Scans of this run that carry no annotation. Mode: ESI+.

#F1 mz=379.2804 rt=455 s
++, 4-15% at m/z 199.151.
+++, 15-50% at m/z 361.273 / 289.242 / 288.244 / 269.225 / 245.227 / 175.151 / 173.132 / 163.117 / 149.097 / 109.102.
++++, 50-100% at m/z 379.286 / 377.268 / 287.238.

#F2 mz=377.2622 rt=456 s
+, 0-4% at m/z 375.191 / 374.228 / 322.659 / 251.166 / 245.050 / 193.125 / 189.162 / 188.023 / 185.968.
++, 4-15% at m/z 375.248 / 287.240 / 259.206 / 132.092.
++++, 50-100% at m/z 377.268.

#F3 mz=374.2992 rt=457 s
++, 4-15% at m/z 371.250 / 189.132.
+++, 15-50% at m/z 372.311 / 371.307 / 337.198 / 330.873 / 322.391 / 311.244 / 274.136 / 255.026 / 209.117 / 203.151 / 165.024.
++++, 50-100% at m/z 374.303.

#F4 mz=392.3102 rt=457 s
+, 0-4% at m/z 291.216 / 278.210 / 238.178 / 178.120.
++, 4-15% at m/z 375.307 / 290.211 / 250.180 / 249.208 / 236.163 / 222.182 / 220.169.
+++, 15-50% at m/z 374.303 / 221.176.
++++, 50-100% at m/z 392.315.

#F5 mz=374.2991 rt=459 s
++, 4-15% at m/z 371.215 / 342.275 / 341.176 / 340.131 / 335.260 / 332.195 / 305.222 / 299.158 / 277.199 / 264.167 / 237.144 / 229.092.
+++, 15-50% at m/z 342.790.
++++, 50-100% at m/z 374.301.

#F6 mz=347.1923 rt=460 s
++, 4-15% at m/z 345.179 / 341.226 / 341.180 / 319.189 / 264.187 / 261.184 / 261.084 / 235.132 / 225.132 / 210.195 / 199.119 / 148.966 / 141.072.
++++, 50-100% at m/z 347.196.

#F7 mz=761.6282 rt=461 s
+, 0-4% at m/z 390.293 / 374.304 / 290.209 / 263.183 / 250.178 / 222.181.
++, 4-15% at m/z 394.319 / 221.176.
+++, 15-50% at m/z 393.317 / 262.178.
++++, 50-100% at m/z 392.314.

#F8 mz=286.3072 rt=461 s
++, 4-15% at m/z 284.324 / 268.296 / 267.205 / 267.129 / 229.215 / 221.928 / 201.164 / 182.120 / 163.149 / 160.121 / 158.100 / 157.150 / 145.107.
++++, 50-100% at m/z 286.311.

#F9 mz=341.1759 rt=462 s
++, 4-15% at m/z 251.093 / 232.087 / 224.068 / 223.064 / 203.062 / 181.130 / 180.103 / 179.038 / 171.123 / 171.094 / 168.041 / 121.099 / 119.088.
++++, 50-100% at m/z 341.178.

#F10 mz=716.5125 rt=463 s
++, 4-15% at m/z 492.241 / 415.297 / 374.311 / 349.204 / 228.201 / 160.123 / 157.070 / 136.088.
+++, 15-50% at m/z 414.293 / 393.315 / 348.197 / 262.182.
++++, 50-100% at m/z 392.312 / 347.196.

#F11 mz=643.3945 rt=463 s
++, 4-15% at m/z 482.290 / 392.305 / 344.179 / 326.197 / 312.121 / 286.724 / 281.137 / 276.143 / 261.123 / 193.055.
+++, 15-50% at m/z 359.187 / 342.181 / 277.179.
++++, 50-100% at m/z 341.178.

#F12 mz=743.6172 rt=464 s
+, 0-4% at m/z 683.452 / 526.944 / 445.260 / 210.186.
++, 4-15% at m/z 627.111 / 393.324 / 377.322 / 347.198 / 262.180 / 211.186.
+++, 15-50% at m/z 392.316 / 376.315 / 375.306.
++++, 50-100% at m/z 374.303.

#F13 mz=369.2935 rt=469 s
++++, 50-100% at m/z 367.160 / 352.332 / 339.659 / 339.285 / 282.139 / 279.268 / 273.182 / 259.290 / 243.094 / 187.033 / 136.015 / 129.088 / 121.106 / 91.055.

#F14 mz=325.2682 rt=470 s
++, 4-15% at m/z 301.164 / 273.935 / 273.187 / 270.141 / 216.070 / 211.200 / 201.099 / 199.123 / 192.992 / 171.092 / 160.101 / 123.114.
+++, 15-50% at m/z 323.197.
++++, 50-100% at m/z 325.271.

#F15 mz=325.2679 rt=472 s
++, 4-15% at m/z 323.352 / 305.277 / 299.904 / 286.282 / 285.700 / 279.168 / 233.073 / 214.024 / 184.043 / 181.055 / 180.100 / 170.018.
+++, 15-50% at m/z 323.196.
++++, 50-100% at m/z 325.272.

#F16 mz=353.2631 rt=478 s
+, 0-4% at m/z 265.211 / 231.139 / 216.937 / 181.133 / 159.085 / 91.056.
++, 4-15% at m/z 350.767 / 335.298 / 317.290 / 212.204 / 211.189 / 193.160 / 142.161.
++++, 50-100% at m/z 353.267.

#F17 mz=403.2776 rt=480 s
++, 4-15% at m/z 370.785 / 365.268 / 365.135 / 356.264 / 332.151 / 303.950 / 280.130 / 268.957 / 260.181 / 232.163 / 229.098 / 171.076.
+++, 15-50% at m/z 401.264.
++++, 50-100% at m/z 403.281.

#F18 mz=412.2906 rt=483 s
++, 4-15% at m/z 379.299 / 378.319 / 375.322 / 313.924 / 299.192 / 285.146 / 234.178 / 190.089 / 158.962 / 142.955 / 139.075 / 111.119.
+++, 15-50% at m/z 377.318.
++++, 50-100% at m/z 376.321.

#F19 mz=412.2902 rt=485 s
++, 4-15% at m/z 370.268 / 338.709 / 329.184 / 311.183 / 300.196 / 289.139 / 261.123 / 230.012 / 189.129 / 173.131 / 138.997.
+++, 15-50% at m/z 412.296 / 377.324.
++++, 50-100% at m/z 376.317.

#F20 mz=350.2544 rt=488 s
++, 4-15% at m/z 335.290 / 301.167 / 295.204 / 273.152 / 223.049 / 149.012 / 142.166.
+++, 15-50% at m/z 331.219 / 313.273 / 313.204 / 231.144 / 196.176 / 112.029.
++++, 50-100% at m/z 350.257.

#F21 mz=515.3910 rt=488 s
++, 4-15% at m/z 412.215 / 388.257 / 358.194 / 350.350 / 231.145 / 184.997.
+++, 15-50% at m/z 387.247 / 370.764 / 351.756 / 351.262 / 350.761 / 223.046.
++++, 50-100% at m/z 515.393 / 350.259.

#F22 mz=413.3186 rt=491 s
++, 4-15% at m/z 377.323 / 376.316 / 362.831 / 347.210 / 314.215 / 304.262 / 295.190 / 289.187 / 277.150 / 245.150 / 239.062 / 165.989 / 154.995.
++++, 50-100% at m/z 413.325.

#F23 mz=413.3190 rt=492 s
++, 4-15% at m/z 397.214 / 393.257 / 377.319 / 376.311 / 371.196 / 353.258 / 341.179 / 304.266 / 279.145 / 276.938 / 243.088 / 242.118 / 135.053.
++++, 50-100% at m/z 413.325.

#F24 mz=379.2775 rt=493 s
++++, 50-100% at m/z 377.256 / 377.203 / 376.774 / 376.276 / 345.879 / 329.201 / 310.170 / 304.260 / 294.197 / 293.181 / 268.123 / 215.141 / 171.116 / 123.114.

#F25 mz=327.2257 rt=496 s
++, 4-15% at m/z 325.167 / 308.922 / 291.271 / 278.154 / 203.122 / 198.957 / 189.129 / 187.117 / 179.108 / 164.078 / 137.095 / 137.063.
+++, 15-50% at m/z 325.270.
++++, 50-100% at m/z 327.229.

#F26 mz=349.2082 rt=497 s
++, 4-15% at m/z 347.294 / 301.212 / 287.236 / 258.191 / 257.143 / 216.927 / 210.186 / 207.084 / 195.171 / 172.137 / 149.129 / 143.100 / 117.066.
++++, 50-100% at m/z 349.211.

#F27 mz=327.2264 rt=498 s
++, 4-15% at m/z 325.227 / 310.228 / 306.224 / 305.180 / 288.175 / 279.727 / 241.244 / 221.152 / 192.942 / 177.052 / 173.134 / 162.137 / 147.116.
++++, 50-100% at m/z 327.230.

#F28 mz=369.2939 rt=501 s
++, 4-15% at m/z 367.234 / 367.172 / 341.181 / 339.219 / 334.314 / 329.210 / 308.671 / 295.851 / 293.109 / 285.277 / 201.161 / 131.001 / 111.106.
++++, 50-100% at m/z 369.298.

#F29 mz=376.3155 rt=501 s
+++, 15-50% at m/z 374.241 / 373.174 / 369.064 / 316.224 / 281.909 / 266.252 / 251.144 / 241.112 / 214.132 / 195.169 / 134.028 / 112.025 / 109.101.
++++, 50-100% at m/z 376.318.

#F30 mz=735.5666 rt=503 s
++, 4-15% at m/z 587.250 / 405.234 / 381.334 / 380.080 / 377.324 / 376.323 / 370.070 / 353.175 / 339.222 / 237.105 / 132.993.
+++, 15-50% at m/z 381.287 / 380.285.
++++, 50-100% at m/z 379.282.

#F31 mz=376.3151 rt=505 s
+, 0-4% at m/z 374.303 / 373.751 / 359.288 / 351.700 / 344.193 / 337.919 / 331.674 / 324.779 / 312.322 / 257.920 / 242.927 / 222.172 / 153.071.
++++, 50-100% at m/z 376.320.

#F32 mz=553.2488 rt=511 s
++++, 50-100% at m/z 541.365 / 533.379 / 486.804 / 449.273 / 403.682 / 403.042 / 363.180 / 325.278 / 312.259 / 284.004 / 277.150 / 226.947 / 217.163 / 201.136.

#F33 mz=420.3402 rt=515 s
++, 4-15% at m/z 403.332 / 291.214 / 250.214 / 248.194 / 234.184 / 220.166 / 164.105 / 150.087.
+++, 15-50% at m/z 402.334 / 290.211 / 278.209 / 264.197 / 249.208.
++++, 50-100% at m/z 420.345.

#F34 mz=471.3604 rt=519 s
++, 4-15% at m/z 469.397 / 451.863 / 389.210 / 371.668 / 358.236 / 334.318 / 288.317 / 250.171 / 243.920 / 224.933 / 215.123 / 158.960 / 109.103.
++++, 50-100% at m/z 471.367.

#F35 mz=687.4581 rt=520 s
++, 4-15% at m/z 567.296 / 519.706 / 503.853 / 484.667 / 451.232 / 386.243 / 383.218 / 377.272 / 357.225 / 300.198 / 278.122 / 271.149.
+++, 15-50% at m/z 356.230.
++++, 50-100% at m/z 355.227.

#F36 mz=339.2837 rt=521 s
+++, 15-50% at m/z 258.944.
++++, 50-100% at m/z 337.228 / 337.104 / 335.101 / 324.711 / 322.238 / 320.294 / 296.170 / 293.167 / 292.919 / 225.107 / 207.991 / 135.002 / 97.112.

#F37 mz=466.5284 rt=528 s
++++, 50-100% at m/z 464.244 / 443.457 / 441.326 / 437.837 / 424.231 / 365.139 / 362.922 / 353.269 / 348.226 / 331.126 / 304.920 / 292.114 / 240.871 / 169.093.

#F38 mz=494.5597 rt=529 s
+, 0-4% at m/z 365.228 / 278.902 / 224.912 / 209.082 / 191.108.
++, 4-15% at m/z 492.544 / 492.215 / 353.183 / 288.923 / 270.317 / 242.289 / 232.139 / 226.954.
++++, 50-100% at m/z 494.565.

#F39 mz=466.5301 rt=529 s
++, 4-15% at m/z 432.109 / 427.212 / 409.807 / 384.851 / 365.139 / 353.265 / 316.925 / 311.039 / 303.735 / 235.126 / 228.953 / 158.969 / 127.045.
++++, 50-100% at m/z 466.536.

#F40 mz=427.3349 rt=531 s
+, 0-4% at m/z 425.363 / 373.677 / 373.233 / 357.170 / 181.058 / 159.080 / 116.991.
++, 4-15% at m/z 292.914 / 289.024 / 288.924 / 226.953 / 205.135 / 201.017.
++++, 50-100% at m/z 427.340.

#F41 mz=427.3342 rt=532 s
++, 4-15% at m/z 425.308 / 424.341 / 381.392 / 373.842 / 350.889 / 317.279 / 299.188 / 285.737 / 267.214 / 226.952 / 220.932 / 158.962 / 145.108.
++++, 50-100% at m/z 427.339.

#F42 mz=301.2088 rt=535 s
++, 4-15% at m/z 276.259 / 275.263 / 259.290 / 259.255 / 257.244 / 241.235 / 240.242 / 239.249 / 217.060 / 170.203 / 159.027 / 123.114.
+++, 15-50% at m/z 258.253.
++++, 50-100% at m/z 301.212.

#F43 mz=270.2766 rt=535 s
++++, 50-100% at m/z 268.215 / 255.188 / 242.737 / 235.212 / 223.175 / 194.130 / 190.009 / 128.950 / 111.121 / 102.085 / 100.080.

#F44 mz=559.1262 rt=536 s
+, 0-4% at m/z 557.281 / 517.335 / 426.267 / 279.185 / 261.149 / 253.075 / 223.074 / 217.075 / 207.093 / 144.088.
++, 4-15% at m/z 519.447.
+++, 15-50% at m/z 559.132 / 302.215.
++++, 50-100% at m/z 301.212.

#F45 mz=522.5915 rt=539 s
++, 4-15% at m/z 520.578 / 520.327 / 475.807 / 460.319 / 413.286 / 411.285 / 392.253 / 360.233 / 307.150 / 304.210 / 239.257 / 107.050 / 98.061.
++++, 50-100% at m/z 522.596.

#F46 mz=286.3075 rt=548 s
+, 0-4% at m/z 233.144 / 198.220 / 175.950 / 107.086.
++, 4-15% at m/z 245.228 / 243.240 / 234.129 / 226.949 / 189.952 / 168.145 / 157.145 / 137.138 / 129.095.
++++, 50-100% at m/z 284.297.

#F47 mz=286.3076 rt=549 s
+++, 15-50% at m/z 284.328 / 278.109 / 269.170 / 269.043 / 262.902 / 237.924 / 220.936 / 171.035 / 162.891 / 133.064 / 113.066 / 109.103 / 102.087.
++++, 50-100% at m/z 284.298.

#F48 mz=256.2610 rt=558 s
++++, 50-100% at m/z 239.265 / 233.044 / 195.915 / 195.130 / 161.135 / 160.812 / 137.138 / 135.060 / 113.057 / 95.087.

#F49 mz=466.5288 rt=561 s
++, 4-15% at m/z 451.433 / 446.385 / 441.199 / 348.804 / 277.172 / 271.319 / 271.125 / 232.038 / 215.172 / 212.944 / 157.082 / 135.052 / 121.068.
++++, 50-100% at m/z 466.534.

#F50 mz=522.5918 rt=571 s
++, 4-15% at m/z 520.577 / 480.302 / 465.372 / 453.351 / 433.288 / 388.864 / 362.936 / 360.029 / 320.866 / 270.321 / 266.160 / 226.953 / 191.939.
++++, 50-100% at m/z 522.597.

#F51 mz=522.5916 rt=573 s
++, 4-15% at m/z 520.595 / 519.348 / 519.264 / 501.348 / 460.405 / 393.261 / 320.862 / 270.919 / 270.313 / 244.106 / 231.187 / 169.046 / 158.968.
++++, 50-100% at m/z 522.595.

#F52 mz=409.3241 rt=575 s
+, 0-4% at m/z 392.344.
++, 4-15% at m/z 407.306 / 406.336 / 368.837 / 367.798 / 341.814 / 341.243 / 333.164 / 228.071 / 220.932 / 159.117 / 158.969 / 130.141.
++++, 50-100% at m/z 409.329.

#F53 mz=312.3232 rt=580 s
++, 4-15% at m/z 310.313 / 310.218 / 310.138 / 271.218 / 270.282 / 257.249 / 248.878 / 245.112 / 244.156 / 237.145 / 161.980 / 158.967 / 139.998.
++++, 50-100% at m/z 312.326.

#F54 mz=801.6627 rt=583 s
++, 4-15% at m/z 745.775 / 430.922 / 384.326 / 383.331 / 365.319 / 337.089 / 328.225 / 226.948 / 217.154 / 201.162 / 151.124 / 147.124.
+++, 15-50% at m/z 402.347.
++++, 50-100% at m/z 401.342.

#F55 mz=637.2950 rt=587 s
++, 4-15% at m/z 635.458 / 621.309 / 588.265 / 587.258 / 531.243 / 430.913 / 294.941.
+++, 15-50% at m/z 620.294 / 619.289 / 560.273 / 559.271 / 362.930 / 226.952.
++++, 50-100% at m/z 637.301.

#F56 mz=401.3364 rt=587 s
++, 4-15% at m/z 399.320 / 383.332 / 382.372 / 381.372 / 366.322 / 365.322 / 327.271 / 315.194 / 271.209 / 174.143 / 148.124 / 123.120 / 109.068.
++++, 50-100% at m/z 401.341.

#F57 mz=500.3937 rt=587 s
++, 4-15% at m/z 378.703 / 371.238 / 342.013 / 229.957 / 192.077 / 167.173.
+++, 15-50% at m/z 412.801 / 362.924 / 317.882 / 312.187 / 295.009 / 162.936.
++++, 50-100% at m/z 500.400 / 226.951.

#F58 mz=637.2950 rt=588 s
++, 4-15% at m/z 620.293 / 587.263 / 561.278 / 485.226 / 473.234 / 459.220 / 430.912 / 362.928 / 226.952 / 158.962.
+++, 15-50% at m/z 619.292 / 560.275 / 559.271.
++++, 50-100% at m/z 637.301.

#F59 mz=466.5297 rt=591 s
+, 0-4% at m/z 464.193 / 447.002 / 423.328 / 405.303 / 353.258 / 301.150 / 243.285 / 242.290 / 215.260 / 144.047.
++, 4-15% at m/z 464.380 / 367.322 / 158.970.
++++, 50-100% at m/z 466.536.

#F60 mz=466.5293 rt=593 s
+, 0-4% at m/z 447.397 / 441.341 / 438.100 / 399.832 / 359.204 / 346.275 / 270.322 / 265.966 / 254.140 / 242.285 / 226.958 / 205.946 / 135.055.
++++, 50-100% at m/z 466.536.

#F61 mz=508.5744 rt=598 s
+, 0-4% at m/z 412.930 / 367.264 / 264.860 / 256.297.
++, 4-15% at m/z 495.083 / 487.839 / 474.332 / 441.300 / 373.207 / 330.246 / 306.896 / 251.109 / 226.958.
++++, 50-100% at m/z 508.579.

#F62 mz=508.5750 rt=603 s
++, 4-15% at m/z 506.362 / 443.189 / 441.385 / 319.197 / 284.333 / 281.802 / 270.304 / 256.299 / 254.289 / 226.951 / 177.092 / 166.128.
+++, 15-50% at m/z 441.342.
++++, 50-100% at m/z 508.580.

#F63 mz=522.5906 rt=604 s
+, 0-4% at m/z 475.322 / 455.346 / 454.344 / 428.175 / 394.275 / 388.883 / 327.254 / 326.866 / 271.309 / 218.911.
++, 4-15% at m/z 520.577 / 488.833 / 252.871.
++++, 50-100% at m/z 522.597.

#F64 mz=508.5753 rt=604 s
++, 4-15% at m/z 506.531 / 505.365 / 445.794 / 440.181 / 437.217 / 371.165 / 302.214 / 256.300 / 252.005 / 247.774 / 230.933 / 158.962 / 148.995.
++++, 50-100% at m/z 508.581.

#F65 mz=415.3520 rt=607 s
++, 4-15% at m/z 413.369 / 413.328 / 413.290 / 397.345 / 388.390 / 384.200 / 375.292 / 355.303 / 282.902 / 279.125 / 261.220 / 207.139 / 126.138.
++++, 50-100% at m/z 415.357.

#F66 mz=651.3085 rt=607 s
++, 4-15% at m/z 513.228 / 474.250 / 473.237 / 460.224.
+++, 15-50% at m/z 634.312 / 574.283 / 573.288 / 561.289 / 559.269 / 531.243 / 430.907 / 226.953.
++++, 50-100% at m/z 651.316 / 633.310.

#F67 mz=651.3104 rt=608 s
++, 4-15% at m/z 649.418 / 591.253 / 574.300 / 559.267 / 559.241 / 533.243 / 532.241 / 515.238 / 486.235 / 226.952.
+++, 15-50% at m/z 633.307 / 573.282 / 531.241.
++++, 50-100% at m/z 651.318.

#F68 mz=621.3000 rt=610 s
++, 4-15% at m/z 619.460 / 619.428 / 613.045 / 593.269 / 562.288 / 533.254 / 522.608 / 462.231 / 461.238 / 460.237 / 447.220 / 216.928.
+++, 15-50% at m/z 561.282.
++++, 50-100% at m/z 621.307.

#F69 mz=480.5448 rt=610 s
++, 4-15% at m/z 478.547 / 478.354 / 445.710 / 445.365 / 442.288 / 441.338 / 440.348 / 438.349 / 413.250 / 359.166 / 270.314.
+++, 15-50% at m/z 368.333.
++++, 50-100% at m/z 480.549.

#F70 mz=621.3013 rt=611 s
++, 4-15% at m/z 618.447 / 563.299 / 562.287 / 515.261 / 506.236 / 459.230 / 336.325 / 277.239 / 226.952 / 105.071.
+++, 15-50% at m/z 561.289 / 495.299 / 146.116.
++++, 50-100% at m/z 621.305.

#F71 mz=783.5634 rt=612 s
++, 4-15% at m/z 646.832 / 566.001 / 302.145 / 278.905 / 226.953 / 174.964 / 158.965.
+++, 15-50% at m/z 414.268 / 395.302 / 394.298 / 311.251 / 301.143.
++++, 50-100% at m/z 413.265 / 393.298.

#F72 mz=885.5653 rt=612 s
++, 4-15% at m/z 885.571 / 497.312 / 496.581 / 454.391 / 431.145 / 414.276 / 410.471 / 244.931.
+++, 15-50% at m/z 495.568 / 413.265 / 226.951.
++++, 50-100% at m/z 496.303 / 495.301 / 494.567.

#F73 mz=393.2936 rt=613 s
++, 4-15% at m/z 391.259 / 241.196 / 187.148 / 173.130 / 159.117 / 157.100 / 150.029 / 138.137 / 121.105.
+++, 15-50% at m/z 167.033 / 149.024 / 147.120 / 133.102.
++++, 50-100% at m/z 393.299.

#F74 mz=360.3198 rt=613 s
+, 0-4% at m/z 314.856 / 263.147 / 262.895 / 262.050 / 182.099.
++, 4-15% at m/z 341.767 / 309.031 / 259.072 / 158.965.
+++, 15-50% at m/z 226.953.
++++, 50-100% at m/z 360.324.

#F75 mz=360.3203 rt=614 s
+, 0-4% at m/z 358.373 / 357.320 / 314.294 / 305.073 / 293.139 / 266.012 / 258.982 / 223.764 / 204.982.
++, 4-15% at m/z 226.949 / 158.964.
++++, 50-100% at m/z 360.324.

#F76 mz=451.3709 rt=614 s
++, 4-15% at m/z 449.196 / 448.450 / 413.269 / 412.377 / 411.263 / 341.322 / 238.907 / 228.232 / 180.095 / 167.037 / 163.114 / 152.151 / 144.138.
++++, 50-100% at m/z 451.377.

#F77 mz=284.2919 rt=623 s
++, 4-15% at m/z 282.296 / 268.025 / 264.715 / 238.880 / 211.151 / 192.876 / 181.865 / 155.025.
++++, 50-100% at m/z 284.296.

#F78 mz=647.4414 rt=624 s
+, 0-4% at m/z 424.893 / 336.186 / 275.136 / 239.237 / 175.955 / 167.111 / 158.964.
++, 4-15% at m/z 645.468 / 277.181 / 226.950 / 184.892.
+++, 15-50% at m/z 391.207 / 335.183.
++++, 50-100% at m/z 647.449.

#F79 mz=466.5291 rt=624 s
+, 0-4% at m/z 422.879 / 357.046 / 315.969 / 264.932 / 228.999 / 228.954 / 193.050 / 190.896.
++, 4-15% at m/z 456.855 / 329.253 / 248.931 / 242.285 / 226.950.
++++, 50-100% at m/z 466.536.

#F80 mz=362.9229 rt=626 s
++, 4-15% at m/z 361.326 / 361.197 / 361.149 / 353.208 / 335.187 / 295.197 / 292.975 / 252.881 / 250.882 / 229.084 / 135.050.
+++, 15-50% at m/z 360.326.
++++, 50-100% at m/z 226.953 / 158.965.

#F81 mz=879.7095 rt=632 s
++, 4-15% at m/z 879.723 / 608.878 / 492.372 / 482.774 / 451.434 / 362.928 / 308.911 / 294.951 / 253.869 / 242.928.
+++, 15-50% at m/z 469.362 / 452.357 / 226.952.
++++, 50-100% at m/z 451.353.

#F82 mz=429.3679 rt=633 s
+, 0-4% at m/z 427.293 / 426.366 / 411.366 / 284.967 / 253.197 / 230.170 / 227.958 / 197.136 / 159.117 / 158.965 / 137.096 / 135.120.
+++, 15-50% at m/z 226.952.
++++, 50-100% at m/z 429.373.

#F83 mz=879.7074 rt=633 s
++, 4-15% at m/z 879.711 / 470.376 / 469.367 / 453.453 / 453.349 / 449.368 / 362.922 / 288.922 / 226.988 / 219.117.
+++, 15-50% at m/z 452.358 / 226.949 / 158.970.
++++, 50-100% at m/z 451.354.

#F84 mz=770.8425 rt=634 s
++, 4-15% at m/z 702.873 / 634.878 / 566.891 / 531.825 / 495.554 / 391.356 / 368.279 / 362.928 / 294.944 / 273.191.
+++, 15-50% at m/z 498.899 / 430.916 / 158.965.
++++, 50-100% at m/z 226.952.

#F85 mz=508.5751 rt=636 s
+, 0-4% at m/z 505.270 / 467.359 / 396.373 / 374.890 / 371.163 / 336.804 / 308.891 / 268.302 / 239.255.
++, 4-15% at m/z 485.421 / 437.271 / 370.345 / 226.952.
++++, 50-100% at m/z 508.581.

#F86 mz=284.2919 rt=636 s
++, 4-15% at m/z 282.283 / 243.886 / 231.142 / 220.886 / 217.019 / 195.132 / 190.001 / 185.068 / 116.967.
++++, 50-100% at m/z 284.294.

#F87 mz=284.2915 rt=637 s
++++, 50-100% at m/z 269.066 / 266.288 / 260.188 / 245.882 / 240.272 / 233.895 / 230.870 / 215.889 / 207.136 / 196.210 / 185.111 / 141.981.

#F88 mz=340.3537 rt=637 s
++, 4-15% at m/z 338.341 / 338.212 / 334.667 / 303.305 / 295.872 / 268.299 / 212.208 / 204.190 / 185.173 / 163.151 / 125.139 / 125.099 / 97.102.
++++, 50-100% at m/z 340.359.

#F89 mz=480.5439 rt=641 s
+++, 15-50% at m/z 477.411 / 477.327 / 474.890 / 444.062 / 442.416 / 405.156 / 360.145 / 355.304 / 308.200 / 255.287 / 254.284 / 226.956 / 200.105.
++++, 50-100% at m/z 441.302.

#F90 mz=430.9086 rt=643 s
+, 0-4% at m/z 429.285 / 391.294 / 95.023.
++, 4-15% at m/z 429.318 / 428.728 / 428.300 / 362.927 / 228.955 / 227.956 / 173.137 / 161.097 / 158.966.
+++, 15-50% at m/z 429.377.
++++, 50-100% at m/z 226.953.

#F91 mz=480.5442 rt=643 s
++, 4-15% at m/z 464.542 / 443.300 / 441.304 / 439.286 / 422.880 / 411.090 / 308.175 / 256.296 / 242.292 / 240.276 / 230.931 / 158.962 / 122.101.
++++, 50-100% at m/z 480.551.

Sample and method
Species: Cyanobacteria
Instrument: maXis
Preparation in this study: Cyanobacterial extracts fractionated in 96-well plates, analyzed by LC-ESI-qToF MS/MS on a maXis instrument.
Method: LC-ESI-qToF MS/MS, maXis
Study: Cyanobacteria
Accession: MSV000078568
